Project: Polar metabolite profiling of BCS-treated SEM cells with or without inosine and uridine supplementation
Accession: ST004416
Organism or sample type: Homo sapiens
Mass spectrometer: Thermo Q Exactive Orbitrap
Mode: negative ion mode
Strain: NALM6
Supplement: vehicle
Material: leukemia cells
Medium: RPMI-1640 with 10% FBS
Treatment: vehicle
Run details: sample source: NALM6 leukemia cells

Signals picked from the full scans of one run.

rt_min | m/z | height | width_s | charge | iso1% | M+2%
5.45 | 128.037 | 2.0e6 | 31 | - | - | -
5.51 | 394.756 | 2.0e6 | 15 | - | - | -
5.57 | 89.024 | 3.6e7 | 32 | - | - | -
5.57 | 289.037 | 5.9e6 | 29 | - | - | -
5.61 | 99.009 | 8.3e6 | 12 | - | - | -
5.61 | 390.037 | 2.9e6 | 27 | - | - | -
5.63 | 112.990 | 8.5e6 | 10 | - | - | -
5.63 | 85.029 | 3.0e6 | 28 | - | - | -
5.65 | 129.021 | 2.3e7 | 17 | 1 | 6 | -
5.65 | 190.037 | 4.9e6 | 27 | - | - | -
5.65 | 347.026 | 2.1e6 | 20 | - | - | -
5.67 | 111.010 | 6.5e6 | 28 | 1 | 8 | -
5.67 | 362.993 | 2.8e6 | 48 | 1 | 31 | -
5.68 | 89.024 | 3.3e7 | 12 | 1 | 4 | -
5.68 | 233.031 | 8.3e6 | 35 | - | - | -
5.70 | 173.010 | 1.8e7 | 23 | 1 | 8 | -
5.70 | 143.000 | 1.4e7 | 23 | - | - | -
5.70 | 391.033 | 1.1e7 | 25 | 1 | 16 | 5
5.70 | 145.016 | 3.4e6 | 23 | - | - | -
5.70 | 102.020 | 2.4e6 | 23 | - | - | -
5.72 | 87.885 | 4.7e6 | 5 | - | - | -
5.78 | 275.013 | 2.4e6 | 73 | - | - | -
5.78 | 394.754 | 2.1e6 | 8 | 1 | 18 | -
5.84 | 409.043 | 5.8e6 | 24 | - | - | -
5.84 | 139.991 | 1.9e6 | 17 | - | - | -
5.90 | 129.021 | 1.2e7 | 15 | - | - | -
5.95 | 114.057 | 9.2e6 | 17 | - | - | -
5.99 | 128.037 | 5.3e6 | 16 | - | - | -
6.09 | 87.885 | 3.2e6 | 13 | - | - | -
6.13 | 128.037 | 1.5e7 | 8 | 1 | 6 | -
6.15 | 75.009 | 4.8e6 | 6 | - | - | -
6.15 | 812.923 | 3.6e6 | 114 | 1 | 40 | -
6.18 | 89.025 | 1.1e7 | 10 | - | - | -
6.18 | 364.991 | 3.5e6 | 17 | 1 | 18 | 12
6.18 | 275.022 | 2.8e6 | 15 | - | - | -
6.20 | 75.009 | 4.7e6 | 15 | 1 | 4 | -
6.24 | 586.993 | 9.4e6 | 23 | 1 | 27 | 10
6.26 | 105.020 | 1.1e7 | 6 | - | - | -
6.26 | 275.041 | 2.7e6 | 18 | - | - | -
6.28 | 146.047 | 2.5e6 | 17 | 1 | 8 | -
6.30 | 143.000 | 2.9e6 | 12 | - | - | -
6.30 | 189.022 | 1.9e6 | 13 | - | - | -
6.34 | 390.037 | 5.5e6 | 20 | - | - | -
6.34 | 219.032 | 3.2e6 | 15 | 1 | 9 | -
6.36 | 191.021 | 4.4e7 | 23 | 1 | 7 | 1
6.36 | 261.061 | 3.9e7 | 20 | 1 | 11 | 2
6.36 | 129.021 | 2.9e7 | 23 | 1 | 5 | -
6.36 | 391.033 | 2.3e7 | 18 | 1 | 15 | 4
6.36 | 138.987 | 1.5e7 | 17 | - | - | -
6.36 | 105.020 | 1.4e7 | 6 | 1 | 4 | -
6.36 | 305.032 | 1.1e7 | 17 | - | - | -
6.36 | 383.047 | 1.1e7 | 15 | 1 | 16 | 4
6.36 | 323.062 | 4.3e6 | 40 | - | - | -
6.36 | 304.036 | 2.5e6 | 16 | - | - | -
6.36 | 180.068 | 2.5e6 | 15 | - | - | -
6.36 | 190.095 | 2.2e6 | 15 | - | - | -
6.36 | 259.046 | 2.1e6 | 22 | - | - | -
6.38 | 171.031 | 7.9e6 | 20 | 1 | 8 | -
6.38 | 89.024 | 7.7e6 | 30 | - | - | -
6.38 | 461.074 | 3.6e6 | 25 | 1 | 19 | -
6.38 | 99.009 | 3.3e6 | 33 | 1 | 8 | -
6.40 | 130.016 | 3.2e6 | 7 | - | - | -
6.40 | 135.031 | 3.0e6 | 9 | - | - | -
6.42 | 206.031 | 5.0e6 | 21 | 1 | 7 | -
6.43 | 406.043 | 4.6e6 | 20 | 1 | 12 | -
6.57 | 130.016 | 5.9e6 | 28 | - | - | -
6.61 | 790.941 | 1.6e7 | 5 | - | - | -
6.61 | 138.987 | 1.4e7 | 5 | - | - | -
6.61 | 190.037 | 6.4e6 | 61 | 1 | 7 | -
6.61 | 792.939 | 3.6e6 | 5 | 1 | 33 | -
6.61 | 303.974 | 1.9e6 | 5 | - | - | -
6.63 | 129.021 | 1.6e7 | 16 | - | - | -
6.72 | 395.063 | 2.1e6 | 8 | 1 | 11 | -
6.72 | 99.009 | 1.9e6 | 6 | - | - | -
6.78 | 339.074 | 4.1e6 | 14 | 1 | 13 | -
6.78 | 367.069 | 3.9e6 | 17 | 1 | 13 | -
6.80 | 195.052 | 9.1e6 | 20 | 1 | 8 | 2
6.80 | 136.034 | 4.9e6 | 5 | - | - | -
6.80 | 245.043 | 3.7e6 | 15 | 1 | 9 | -
6.82 | 103.004 | 3.0e7 | 6 | - | - | -
6.84 | 309.063 | 7.0e6 | 21 | 1 | 11 | -
6.84 | 89.024 | 4.2e6 | 28 | - | - | -
6.90 | 165.041 | 2.7e7 | 18 | 1 | 6 | 1
6.92 | 337.058 | 7.9e6 | 23 | - | - | -
6.92 | 320.998 | 4.4e6 | 17 | 1 | 9 | 11
6.92 | 336.061 | 2.2e6 | 23 | - | - | -
6.94 | 135.031 | 2.3e8 | 18 | 1 | 4 | 1
6.94 | 307.048 | 9.3e7 | 25 | 1 | 11 | 2
6.94 | 279.053 | 5.3e7 | 21 | 1 | 10 | 2
6.94 | 306.052 | 2.4e7 | 25 | - | - | -
6.94 | 278.057 | 1.4e7 | 21 | - | - | -
6.94 | 327.057 | 7.3e6 | 16 | 1 | 11 | 4
6.94 | 75.009 | 2.8e6 | 23 | - | - | -
6.94 | 341.018 | 2.4e6 | 17 | 1 | 15 | -
6.95 | 163.026 | 2.3e8 | 22 | 1 | 6 | 1
6.95 | 103.004 | 6.4e7 | 18 | 1 | 4 | 1
6.97 | 87.009 | 2.1e6 | 15 | - | - | -
6.99 | 335.043 | 7.9e7 | 31 | 1 | 12 | 2
6.99 | 334.047 | 2.0e7 | 30 | - | - | -
6.99 | 129.021 | 1.1e7 | 9 | - | - | -
